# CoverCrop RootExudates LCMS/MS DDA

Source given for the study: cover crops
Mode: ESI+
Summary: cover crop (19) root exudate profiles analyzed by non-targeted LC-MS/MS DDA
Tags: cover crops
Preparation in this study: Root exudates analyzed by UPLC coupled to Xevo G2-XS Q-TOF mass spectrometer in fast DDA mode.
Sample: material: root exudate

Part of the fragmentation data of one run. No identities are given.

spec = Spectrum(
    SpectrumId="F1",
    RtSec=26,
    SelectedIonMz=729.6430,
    MZ=np.array([527.745, 442.793, 442.776, 426.796, 343.821, 341.818, 325.849, 325.838, 240.868, 139.922, 139.914]),
    intensity=np.array([3, 3, 6, 12, 4, 58, 15, 5, 100, 7, 21])
)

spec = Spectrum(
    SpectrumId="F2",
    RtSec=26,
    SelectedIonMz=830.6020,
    MZ=np.array([830.605, 713.682, 644.665, 628.712, 628.693, 543.727, 529.756, 527.745, 444.771, 442.800, 442.771, 428.802, 426.799, 343.820, 341.819, 325.862, 325.841, 273.874, 242.872, 240.868, 139.916]),
    intensity=np.array([2, 3, 3, 6, 6, 16, 3, 19, 5, 3, 25, 4, 29, 8, 100, 2, 11, 2, 3, 88, 18])
)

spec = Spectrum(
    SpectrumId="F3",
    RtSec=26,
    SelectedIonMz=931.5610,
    MZ=np.array([915.556, 869.839, 830.635, 729.676, 729.648, 646.671, 644.681, 644.655, 630.696, 628.702, 543.723, 529.762, 529.740, 527.772, 527.752, 525.712, 444.786, 442.785, 442.770, 442.748, 428.803, 428.790, 426.817, 426.798, 424.245, 343.829, 343.805, 341.822, 327.850, 325.860, 325.842, 241.891, 240.868, 139.923, 139.915, 139.909]),
    intensity=np.array([3, 3, 3, 6, 11, 3, 11, 11, 5, 75, 32, 6, 4, 11, 47, 5, 13, 29, 51, 4, 5, 7, 8, 36, 3, 6, 6, 100, 5, 5, 9, 3, 50, 15, 7, 6])
)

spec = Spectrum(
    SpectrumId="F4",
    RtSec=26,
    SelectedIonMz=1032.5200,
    MZ=np.array([1032.515, 931.575, 919.211, 830.734, 830.606, 745.887, 731.662, 729.666, 729.639, 697.532, 646.681, 644.705, 644.675, 630.693, 628.701, 612.731, 604.800, 545.725, 543.754, 543.731, 543.696, 529.742, 527.755, 444.775, 442.786, 442.764, 426.798, 421.458, 362.218, 341.833, 341.818, 325.852, 240.868, 141.913, 139.916, 139.911]),
    intensity=np.array([4, 6, 3, 4, 25, 5, 9, 43, 21, 3, 11, 6, 41, 5, 100, 3, 3, 3, 5, 19, 3, 5, 48, 3, 10, 27, 3, 4, 5, 8, 41, 7, 4, 5, 4, 4])
)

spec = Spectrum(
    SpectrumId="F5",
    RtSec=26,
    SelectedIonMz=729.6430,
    MZ=np.array([585.193, 527.743, 442.771, 426.796, 341.819, 325.870, 325.843, 240.868, 139.916]),
    intensity=np.array([2, 2, 12, 13, 55, 3, 12, 100, 27])
)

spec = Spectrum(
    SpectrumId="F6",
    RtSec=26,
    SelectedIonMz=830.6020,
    MZ=np.array([830.601, 815.644, 729.646, 644.671, 644.656, 629.712, 628.699, 584.838, 543.746, 543.730, 527.752, 442.797, 442.771, 428.784, 426.794, 343.814, 341.844, 341.821, 327.846, 325.848, 242.872, 242.861, 240.868, 139.917]),
    intensity=np.array([2, 4, 2, 5, 2, 2, 7, 2, 4, 10, 18, 4, 58, 2, 27, 6, 4, 100, 2, 27, 5, 3, 74, 15])
)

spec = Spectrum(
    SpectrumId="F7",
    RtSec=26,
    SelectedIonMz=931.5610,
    MZ=np.array([931.565, 832.605, 830.590, 814.614, 812.922, 797.914, 731.655, 729.659, 646.682, 644.669, 630.701, 629.692, 628.702, 627.698, 565.881, 543.727, 527.746, 453.053, 444.766, 443.825, 443.761, 442.790, 442.766, 428.807, 427.794, 426.811, 426.790, 343.828, 342.824, 341.820, 325.843, 242.866, 240.866, 231.123, 141.926, 139.917]),
    intensity=np.array([7, 6, 3, 3, 3, 3, 3, 5, 3, 5, 8, 3, 84, 3, 3, 35, 60, 6, 4, 3, 3, 21, 53, 3, 3, 17, 24, 5, 7, 100, 9, 5, 54, 5, 3, 35])
)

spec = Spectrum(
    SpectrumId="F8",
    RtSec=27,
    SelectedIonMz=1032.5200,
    MZ=np.array([933.577, 931.576, 846.554, 830.626, 830.598, 784.857, 731.635, 729.668, 729.643, 650.825, 650.718, 644.690, 644.669, 630.702, 628.701, 596.769, 543.747, 543.726, 529.744, 528.749, 527.769, 527.751, 509.574, 491.782, 444.775, 442.789, 442.770, 426.796, 393.016, 341.843, 341.830, 341.805, 325.843, 242.864, 240.867, 139.907]),
    intensity=np.array([5, 10, 7, 20, 8, 5, 11, 39, 31, 5, 6, 25, 9, 6, 100, 5, 4, 20, 4, 5, 31, 26, 5, 4, 15, 5, 25, 12, 7, 5, 15, 12, 4, 5, 22, 11])
)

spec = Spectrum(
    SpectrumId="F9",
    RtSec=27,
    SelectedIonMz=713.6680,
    MZ=np.array([695.139, 636.187, 629.184, 609.841, 594.999, 551.238, 513.051, 498.955, 497.804, 448.950, 426.810, 426.792, 421.930, 414.934, 376.950, 343.820, 341.819, 326.346, 325.852, 325.842, 309.888, 297.082, 292.892, 278.125, 240.869, 224.888, 139.919, 139.908]),
    intensity=np.array([4, 4, 4, 4, 4, 6, 4, 12, 4, 4, 6, 8, 5, 5, 6, 4, 27, 6, 9, 17, 5, 7, 10, 4, 100, 14, 24, 8])
)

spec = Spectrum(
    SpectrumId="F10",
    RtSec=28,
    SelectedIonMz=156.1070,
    MZ=np.array([140.037, 139.136, 138.129, 130.069, 128.063, 121.088, 121.082, 114.110, 114.101, 114.094, 114.089, 113.084, 112.087, 112.078, 111.109, 108.084, 101.043, 98.101, 98.095, 98.086, 97.078, 96.083, 95.062, 94.070, 91.059, 87.043, 84.088, 84.081, 83.057, 82.054, 81.068, 81.059, 80.048, 79.057, 72.085, 68.048]),
    intensity=np.array([12, 20, 50, 12, 27, 18, 18, 16, 14, 36, 74, 12, 33, 15, 22, 12, 29, 100, 86, 22, 14, 99, 17, 56, 16, 14, 23, 20, 12, 27, 12, 29, 31, 15, 23, 23])
)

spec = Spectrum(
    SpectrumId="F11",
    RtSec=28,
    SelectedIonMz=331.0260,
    MZ=np.array([287.062, 267.146, 245.131, 244.057, 235.079, 223.109, 215.160, 215.151, 213.087, 199.120, 185.062, 184.990, 173.143, 169.071, 169.028, 169.004, 166.058, 156.116, 155.131, 153.060, 152.073, 144.102, 144.094, 136.064, 130.052, 129.103, 127.024, 126.065, 124.084, 123.058, 118.089, 114.108, 113.077, 106.050, 85.027, 83.014]),
    intensity=np.array([10, 7, 8, 8, 10, 11, 7, 17, 7, 7, 7, 10, 11, 8, 9, 12, 12, 23, 16, 10, 11, 19, 10, 12, 15, 7, 7, 13, 8, 7, 100, 9, 7, 7, 13, 7])
)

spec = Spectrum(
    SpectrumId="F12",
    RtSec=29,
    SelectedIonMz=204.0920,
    MZ=np.array([188.109, 186.089, 176.075, 163.056, 162.070, 161.116, 161.073, 160.078, 158.125, 158.096, 158.080, 149.079, 144.107, 143.078, 135.051, 134.056, 132.091, 131.064, 130.066, 130.028, 124.045, 120.050, 116.056, 112.079, 112.072, 107.072, 99.046, 98.065, 96.045, 85.082, 85.034, 85.028, 84.043, 80.055, 80.051, 67.057]),
    intensity=np.array([4, 4, 5, 4, 6, 5, 3, 7, 3, 8, 3, 3, 4, 5, 4, 3, 4, 3, 5, 4, 5, 7, 3, 6, 5, 3, 3, 5, 4, 5, 30, 100, 11, 5, 6, 4])
)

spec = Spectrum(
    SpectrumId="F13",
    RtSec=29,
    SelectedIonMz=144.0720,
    MZ=np.array([144.073, 142.068, 130.065, 129.056, 128.048, 126.136, 115.064, 115.056, 103.953, 99.042, 98.098, 98.092, 91.062, 91.058, 89.044, 88.018, 85.090, 84.087, 84.082, 72.083, 71.075, 70.063, 69.033, 58.065, 55.015]),
    intensity=np.array([6, 7, 8, 18, 6, 12, 13, 22, 14, 7, 7, 16, 20, 11, 23, 6, 7, 58, 100, 13, 9, 6, 6, 17, 7])
)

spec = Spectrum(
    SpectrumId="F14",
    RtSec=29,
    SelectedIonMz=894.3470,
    MZ=np.array([894.347, 885.372, 876.356, 822.022, 748.301, 730.299, 617.236, 616.244, 598.241, 598.225, 497.893, 470.216, 470.185, 421.172, 366.141, 338.150, 321.123, 320.137, 296.149, 296.136, 279.113, 278.140, 278.121, 261.090, 243.086, 216.123, 204.086, 190.086, 189.086, 189.075, 183.065, 171.062, 168.069, 150.082, 133.051, 115.041]),
    intensity=np.array([75, 5, 20, 5, 6, 6, 9, 81, 7, 5, 5, 9, 15, 6, 22, 100, 8, 18, 7, 16, 9, 8, 9, 6, 5, 5, 17, 5, 20, 48, 6, 12, 5, 21, 28, 18])
)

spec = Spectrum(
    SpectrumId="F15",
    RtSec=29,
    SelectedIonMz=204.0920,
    MZ=np.array([187.092, 186.092, 176.105, 176.071, 163.015, 161.076, 159.108, 159.087, 157.079, 145.079, 144.112, 144.104, 140.074, 138.002, 131.058, 130.073, 122.070, 116.107, 116.066, 115.111, 108.050, 108.010, 100.075, 98.094, 98.071, 98.064, 95.055, 91.052, 89.040, 88.084, 85.029, 84.051, 84.045, 82.063, 80.947, 77.040]),
    intensity=np.array([3, 4, 4, 11, 3, 4, 4, 3, 4, 4, 14, 9, 6, 4, 3, 10, 6, 3, 12, 6, 4, 6, 3, 3, 6, 4, 3, 4, 3, 4, 100, 14, 9, 4, 5, 4])
)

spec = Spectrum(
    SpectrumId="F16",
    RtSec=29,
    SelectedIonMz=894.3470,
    MZ=np.array([894.353, 887.655, 876.378, 876.340, 859.373, 762.330, 749.284, 616.259, 616.242, 614.138, 587.289, 470.206, 467.187, 429.158, 339.158, 338.154, 338.139, 326.114, 320.139, 297.143, 296.140, 296.127, 279.123, 279.113, 247.089, 222.099, 204.095, 190.083, 189.080, 189.073, 175.065, 171.082, 171.069, 133.054, 133.047, 96.050]),
    intensity=np.array([100, 8, 14, 9, 8, 17, 16, 20, 44, 12, 11, 23, 10, 7, 14, 32, 36, 8, 14, 11, 28, 11, 9, 10, 8, 7, 8, 8, 36, 12, 8, 27, 33, 16, 24, 22])
)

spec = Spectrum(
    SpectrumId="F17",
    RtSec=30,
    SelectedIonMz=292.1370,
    MZ=np.array([274.165, 265.092, 246.103, 189.093, 186.082, 176.065, 174.150, 163.037, 160.064, 160.054, 159.079, 159.063, 156.145, 156.136, 150.107, 147.045, 145.075, 132.109, 132.065, 124.047, 119.051, 116.112, 116.106, 114.092, 114.058, 102.055, 101.024, 100.080, 99.111, 98.096, 98.061, 96.084, 93.073, 91.054, 86.061, 74.059]),
    intensity=np.array([6, 8, 6, 5, 4, 5, 41, 7, 16, 10, 4, 16, 14, 18, 4, 91, 5, 5, 100, 5, 10, 8, 5, 16, 10, 4, 32, 4, 4, 22, 5, 7, 6, 5, 15, 5])
)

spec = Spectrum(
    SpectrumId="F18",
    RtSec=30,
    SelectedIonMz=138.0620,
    MZ=np.array([136.081, 136.039, 123.071, 123.064, 122.061, 121.091, 120.078, 110.096, 110.066, 110.059, 109.088, 108.086, 108.078, 105.066, 105.060, 103.054, 96.084, 96.079, 95.074, 94.071, 94.065, 93.075, 93.064, 93.044, 92.049, 91.061, 91.054, 91.048, 81.063, 80.049, 79.043, 78.042, 78.036, 77.039, 69.037, 67.054]),
    intensity=np.array([16, 12, 18, 7, 8, 11, 11, 7, 8, 5, 25, 44, 12, 5, 6, 6, 17, 6, 52, 34, 100, 14, 17, 6, 13, 7, 18, 4, 7, 11, 10, 5, 17, 29, 5, 10])
)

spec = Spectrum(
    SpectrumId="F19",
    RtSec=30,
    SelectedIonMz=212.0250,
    MZ=np.array([195.089, 177.019, 167.106, 167.036, 162.023, 162.015, 161.998, 151.048, 151.038, 141.052, 139.050, 139.041, 136.017, 125.075, 125.062, 124.043, 123.044, 113.072, 111.044, 110.034, 109.080, 109.073, 109.057, 108.025, 108.018, 107.091, 106.037, 98.040, 96.026, 95.057, 95.047, 93.038, 84.086, 84.058, 78.038, 67.057]),
    intensity=np.array([8, 65, 10, 9, 21, 19, 43, 16, 28, 13, 8, 37, 27, 11, 8, 11, 12, 19, 100, 14, 12, 13, 9, 20, 10, 10, 26, 9, 8, 10, 13, 11, 13, 8, 9, 10])
)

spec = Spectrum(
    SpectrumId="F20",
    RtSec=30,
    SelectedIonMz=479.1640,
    MZ=np.array([204.087, 186.077, 168.065, 144.065, 139.056, 138.056, 126.066, 126.056]),
    intensity=np.array([28, 23, 29, 13, 4, 100, 3, 13])
)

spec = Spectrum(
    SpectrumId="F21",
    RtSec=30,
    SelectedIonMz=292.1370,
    MZ=np.array([258.108, 246.153, 246.100, 233.119, 204.117, 174.152, 163.043, 160.067, 160.058, 159.072, 159.065, 159.049, 156.135, 151.103, 147.052, 147.044, 146.122, 141.055, 139.135, 132.066, 130.095, 129.111, 119.047, 116.111, 114.103, 114.057, 112.111, 101.025, 100.114, 98.097, 98.061, 96.079, 88.041, 86.063, 82.064, 72.082]),
    intensity=np.array([3, 3, 4, 3, 4, 15, 6, 3, 5, 6, 7, 2, 7, 3, 37, 100, 3, 4, 3, 33, 3, 2, 6, 12, 3, 10, 4, 18, 3, 7, 3, 3, 3, 7, 4, 3])
)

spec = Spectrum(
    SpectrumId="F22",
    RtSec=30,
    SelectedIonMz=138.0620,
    MZ=np.array([136.075, 123.068, 122.068, 122.060, 120.082, 110.102, 109.086, 108.083, 108.050, 104.053, 104.043, 103.061, 97.070, 96.087, 96.077, 96.045, 95.084, 95.075, 95.067, 95.048, 94.065, 94.028, 93.078, 93.061, 92.052, 92.047, 91.054, 81.054, 80.062, 80.053, 80.046, 78.034, 77.041, 69.071, 67.056, 67.048]),
    intensity=np.array([5, 9, 3, 12, 9, 13, 7, 18, 5, 2, 2, 3, 2, 15, 4, 4, 7, 15, 2, 4, 100, 2, 3, 13, 6, 8, 21, 3, 2, 9, 6, 10, 13, 4, 2, 2])
)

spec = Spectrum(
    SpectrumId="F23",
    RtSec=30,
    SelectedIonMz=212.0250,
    MZ=np.array([177.024, 177.017, 166.088, 162.085, 162.019, 161.996, 151.039, 139.039, 136.020, 135.069, 135.015, 134.066, 132.080, 126.036, 126.029, 124.021, 123.046, 117.071, 111.051, 111.044, 109.080, 108.090, 108.082, 108.025, 108.021, 107.070, 105.073, 97.032, 95.057, 83.051, 83.046, 81.035, 80.033, 76.020, 70.072, 68.029]),
    intensity=np.array([64, 32, 19, 10, 81, 24, 58, 43, 33, 10, 10, 8, 7, 15, 10, 8, 15, 16, 31, 100, 40, 11, 16, 8, 24, 8, 7, 8, 12, 8, 9, 12, 8, 7, 14, 10])
)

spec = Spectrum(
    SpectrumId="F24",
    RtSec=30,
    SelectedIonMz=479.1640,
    MZ=np.array([296.921, 205.091, 204.089, 186.076, 168.072, 168.063, 144.076, 144.065, 138.056, 126.067, 126.057, 126.048]),
    intensity=np.array([2, 3, 20, 27, 12, 13, 7, 16, 100, 3, 12, 3])
)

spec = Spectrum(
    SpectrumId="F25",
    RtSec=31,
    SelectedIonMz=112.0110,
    MZ=np.array([95.038, 95.031, 95.022, 94.034, 94.028, 81.043, 76.021, 75.017, 75.009, 67.029, 66.033, 66.028, 53.001, 52.991]),
    intensity=np.array([3, 7, 5, 69, 100, 13, 31, 23, 3, 5, 13, 3, 4, 3])
)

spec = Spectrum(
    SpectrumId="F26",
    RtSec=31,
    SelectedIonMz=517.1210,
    MZ=np.array([486.125, 481.227, 474.169, 456.916, 456.158, 456.144, 453.901, 446.129, 445.128, 427.120, 427.104, 425.219, 411.209, 400.833, 395.123, 394.162, 368.988, 342.093, 330.789, 325.179, 314.049, 307.050, 302.127, 275.089, 262.143, 260.053, 254.072, 232.991, 225.122, 225.088, 212.857, 205.074, 183.146, 179.976, 160.080, 143.092]),
    intensity=np.array([20, 48, 25, 22, 22, 21, 43, 22, 100, 61, 20, 88, 19, 21, 20, 36, 20, 20, 44, 33, 20, 20, 29, 21, 20, 19, 27, 30, 24, 29, 19, 24, 19, 29, 19, 33])
)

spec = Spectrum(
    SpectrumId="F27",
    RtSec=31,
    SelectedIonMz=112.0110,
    MZ=np.array([95.027, 94.033, 94.027, 84.068, 77.012, 76.028, 76.019, 75.016, 68.007, 66.044, 56.046, 53.000]),
    intensity=np.array([20, 96, 100, 12, 6, 14, 43, 10, 5, 6, 6, 5])
)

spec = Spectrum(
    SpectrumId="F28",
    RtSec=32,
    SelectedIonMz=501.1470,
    MZ=np.array([484.175, 466.177, 454.148, 440.219, 430.134, 429.156, 429.139, 429.111, 419.867, 417.157, 403.935, 395.119, 381.146, 363.139, 346.109, 345.119, 313.127, 309.110, 300.105, 298.098, 298.082, 275.109, 250.141, 242.054, 226.069, 212.862, 177.986, 170.082, 159.124, 145.051, 141.920, 132.052, 123.036, 114.890, 96.049, 86.102]),
    intensity=np.array([21, 33, 27, 26, 25, 62, 100, 28, 40, 22, 27, 66, 24, 22, 25, 23, 19, 22, 28, 36, 41, 23, 29, 20, 34, 29, 20, 36, 19, 21, 19, 29, 19, 26, 49, 49])
)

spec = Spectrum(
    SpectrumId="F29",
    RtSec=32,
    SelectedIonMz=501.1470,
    MZ=np.array([483.227, 466.175, 466.146, 430.213, 430.142, 429.168, 429.148, 423.984, 411.141, 403.031, 400.023, 393.121, 319.928, 298.116, 298.102, 298.090, 297.967, 287.150, 281.083, 279.090, 274.084, 261.163, 244.072, 239.147, 233.027, 226.059, 208.065, 202.104, 158.916, 138.941]),
    intensity=np.array([13, 15, 13, 22, 13, 27, 54, 13, 13, 30, 19, 31, 14, 22, 51, 100, 18, 15, 15, 13, 20, 20, 14, 51, 15, 13, 37, 14, 17, 16])
)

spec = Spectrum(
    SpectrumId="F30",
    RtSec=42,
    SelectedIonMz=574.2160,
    MZ=np.array([556.226, 496.559, 443.109, 410.178, 394.005, 379.042, 328.123, 297.148, 297.137, 296.135, 279.131, 278.142, 278.123, 260.121, 247.096, 245.120, 242.102, 242.088, 234.099, 216.092, 216.081, 187.075, 183.079, 183.064, 150.088, 150.077, 147.061, 134.057, 133.076, 133.051, 132.072, 132.065, 127.043, 115.039, 111.044, 97.029]),
    intensity=np.array([4, 3, 6, 10, 3, 5, 3, 3, 6, 92, 22, 4, 28, 14, 5, 6, 5, 3, 3, 10, 6, 5, 5, 6, 17, 100, 6, 10, 7, 54, 44, 52, 3, 10, 4, 3])
)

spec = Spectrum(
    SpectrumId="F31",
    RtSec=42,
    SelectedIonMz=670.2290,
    MZ=np.array([638.322, 631.019, 627.143, 623.702, 607.136, 550.976, 491.191, 446.097, 423.160, 364.052, 359.133, 359.096, 341.146, 341.120, 341.104, 329.116, 325.105, 275.075, 260.131, 259.081, 241.079, 232.061, 198.078, 198.066, 197.067, 179.057, 168.076, 163.066, 163.059, 149.067, 133.059, 133.049, 127.046, 115.031]),
    intensity=np.array([2, 4, 3, 2, 2, 2, 2, 3, 3, 2, 5, 3, 2, 4, 4, 5, 2, 2, 3, 2, 4, 2, 2, 4, 56, 100, 5, 9, 4, 5, 6, 15, 2, 3])
)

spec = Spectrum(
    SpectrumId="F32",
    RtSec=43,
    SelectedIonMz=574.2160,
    MZ=np.array([428.178, 413.253, 410.161, 396.061, 316.164, 297.145, 296.137, 279.119, 278.138, 278.125, 278.111, 261.106, 261.092, 260.120, 246.104, 243.096, 243.078, 215.085, 201.106, 200.999, 174.080, 157.054, 151.082, 150.084, 150.074, 134.059, 133.050, 132.079, 132.068, 132.060, 129.057, 127.042, 116.042, 115.038, 97.027, 57.034]),
    intensity=np.array([6, 5, 4, 5, 4, 4, 100, 4, 11, 26, 6, 4, 4, 4, 4, 7, 4, 4, 9, 4, 10, 6, 14, 43, 51, 5, 39, 8, 41, 24, 4, 9, 6, 4, 10, 4])
)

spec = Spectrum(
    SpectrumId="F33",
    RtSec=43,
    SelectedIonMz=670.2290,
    MZ=np.array([652.212, 639.162, 636.789, 569.172, 564.553, 542.184, 485.039, 478.070, 466.139, 420.113, 418.081, 399.934, 392.995, 365.067, 359.124, 311.101, 295.106, 242.087, 223.072, 198.077, 197.069, 179.057, 163.066, 163.056, 133.058, 133.049, 133.040, 127.041]),
    intensity=np.array([5, 6, 8, 11, 4, 7, 6, 5, 7, 7, 4, 4, 5, 8, 5, 5, 6, 8, 8, 7, 77, 100, 10, 10, 11, 30, 4, 8])
)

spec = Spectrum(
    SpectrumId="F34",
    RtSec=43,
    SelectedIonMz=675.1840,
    MZ=np.array([629.144, 548.215, 539.155, 497.169, 479.141, 453.151, 421.009, 405.165, 325.117, 283.095, 128.868]),
    intensity=np.array([92, 80, 100, 96, 76, 88, 72, 92, 72, 96, 84])
)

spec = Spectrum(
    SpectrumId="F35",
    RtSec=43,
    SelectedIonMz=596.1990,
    MZ=np.array([550.110, 535.055, 532.102, 509.968, 464.974, 447.159, 435.164, 434.931, 410.773, 399.100, 390.066, 386.973, 344.091, 340.018, 272.063, 246.966, 240.135, 191.086, 143.082, 139.918]),
    intensity=np.array([45, 36, 33, 38, 35, 100, 33, 82, 40, 38, 56, 36, 45, 33, 49, 33, 33, 36, 33, 98])
)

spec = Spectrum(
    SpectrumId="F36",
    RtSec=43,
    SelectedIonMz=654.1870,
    MZ=np.array([654.195, 638.259, 612.262, 578.384, 508.147, 499.008, 448.960, 447.154, 443.100, 439.001, 349.137, 327.932, 233.032, 152.059, 147.067, 146.060]),
    intensity=np.array([100, 5, 7, 2, 3, 3, 3, 2, 3, 4, 3, 3, 2, 2, 3, 2])
)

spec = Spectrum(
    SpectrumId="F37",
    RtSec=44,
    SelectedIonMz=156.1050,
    MZ=np.array([138.128, 138.060, 120.020, 120.009, 115.103, 115.009, 114.066, 111.087, 111.050, 111.044, 109.031, 96.060, 93.055, 83.064, 71.011, 69.036, 55.058]),
    intensity=np.array([11, 18, 7, 5, 6, 6, 5, 5, 76, 100, 5, 5, 5, 11, 8, 5, 6])
)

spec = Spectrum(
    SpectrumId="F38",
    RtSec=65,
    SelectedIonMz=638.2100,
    MZ=np.array([626.369, 521.459, 504.978, 501.177, 489.162, 449.949, 413.921, 361.113, 355.162, 319.083, 296.730, 289.032, 283.070, 236.153, 232.943, 157.064]),
    intensity=np.array([14, 29, 14, 22, 100, 14, 30, 15, 21, 17, 16, 46, 18, 15, 14, 14])
)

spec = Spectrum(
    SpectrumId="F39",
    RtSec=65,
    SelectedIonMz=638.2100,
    MZ=np.array([638.205, 620.970, 617.050, 576.017, 553.159, 489.166, 478.851, 476.145, 471.081, 429.860, 364.138, 359.127, 326.152, 295.107]),
    intensity=np.array([100, 16, 18, 12, 14, 18, 11, 11, 13, 13, 11, 11, 14, 12])
)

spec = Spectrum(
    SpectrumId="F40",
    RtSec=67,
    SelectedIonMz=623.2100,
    MZ=np.array([606.084, 580.119, 578.824, 539.156, 463.019, 419.075, 397.058, 317.098, 291.016, 264.047, 253.105]),
    intensity=np.array([33, 24, 45, 100, 18, 21, 18, 26, 39, 18, 33])
)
